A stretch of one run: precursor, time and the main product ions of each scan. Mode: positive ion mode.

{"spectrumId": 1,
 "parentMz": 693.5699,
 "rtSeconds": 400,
 "mz": [184.0699,306.2916,308.2937,326.3056,337.0996,534.5331,550.5278,552.5356,553.5433,691.5458],
 "intensity": [25,9,6,9,8,10,9,100,30,7]}

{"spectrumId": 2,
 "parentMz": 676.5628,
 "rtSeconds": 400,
 "mz": [125.0029,184.0733,185.0729,278.2454,326.3064,536.4972,537.4863,538.5203,539.5255,540.5385],
 "intensity": [4,100,3,3,3,4,7,52,11,5]}

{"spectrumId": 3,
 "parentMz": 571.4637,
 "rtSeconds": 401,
 "mz": [89.0597,133.0864,177.1129,239.2270,313.2719,371.2297,371.2587,372.2326,553.4328,571.4604],
 "intensity": [86,53,31,25,66,100,51,29,49,52]}

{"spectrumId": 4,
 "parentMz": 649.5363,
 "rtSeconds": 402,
 "mz": [207.0072,237.1097,285.2448,337.1062,463.1703,508.5092,509.4582,509.5183,510.4728,649.5281],
 "intensity": [12,11,17,32,12,100,37,43,27,17]}

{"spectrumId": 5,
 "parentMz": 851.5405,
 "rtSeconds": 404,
 "mz": [326.3064,465.1429,538.4956,552.5351,566.5416,805.5148,807.5480,848.5639,849.6155,851.5297],
 "intensity": [16,15,10,29,11,10,15,16,11,100]}

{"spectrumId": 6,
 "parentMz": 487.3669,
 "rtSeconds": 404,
 "mz": [95.0884,98.9857,133.0343,149.1356,155.0114,223.0920,303.9616,313.2769,314.2809,459.3047],
 "intensity": [30,24,25,28,25,25,25,100,49,41]}

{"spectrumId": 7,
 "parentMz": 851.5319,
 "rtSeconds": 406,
 "mz": [138.0547,184.0670,188.0901,206.1070,304.0821,552.5316,805.0807,805.5231,847.5618,851.5389],
 "intensity": [9,7,10,8,10,19,9,14,11,100]}

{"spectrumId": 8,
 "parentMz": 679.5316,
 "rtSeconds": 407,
 "mz": [124.9979,184.0741,185.0746,326.3073,536.4954,537.4957,538.5201,539.5244,677.5571,679.5357],
 "intensity": [8,91,15,13,8,24,100,51,17,23]}

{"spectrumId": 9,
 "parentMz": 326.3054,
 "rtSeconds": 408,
 "mz": [121.1033,133.0776,179.1067,181.0499,191.1019,255.1190,279.2236,300.0253,309.2915,326.3065],
 "intensity": [13,7,7,9,9,7,8,10,8,100]}

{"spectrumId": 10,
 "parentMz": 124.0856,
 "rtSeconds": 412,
 "mz": [81.0336,83.0612,84.0442,84.0643,124.0868],
 "intensity": [1,2,1,2,100]}

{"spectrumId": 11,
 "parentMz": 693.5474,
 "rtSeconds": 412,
 "mz": [184.0734,308.2974,326.3108,534.5241,549.4963,550.5271,551.5118,552.5361,553.5333,693.5537],
 "intensity": [30,10,18,10,13,22,16,100,32,19]}

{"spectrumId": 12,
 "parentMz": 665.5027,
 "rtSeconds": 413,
 "mz": [123.1172,225.2182,337.1227,519.9671,522.5322,523.4133,523.4738,523.5219,524.4917,525.5013],
 "intensity": [10,10,5,5,14,6,100,16,65,15]}

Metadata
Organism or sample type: Homo sapiens
Acquired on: impact
Time: day 18
Method: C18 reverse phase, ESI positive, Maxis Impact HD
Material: feces
Extract: ethanol-water (9:1)
Clinical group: healthy
Project: Malawi Legume Study
Accession: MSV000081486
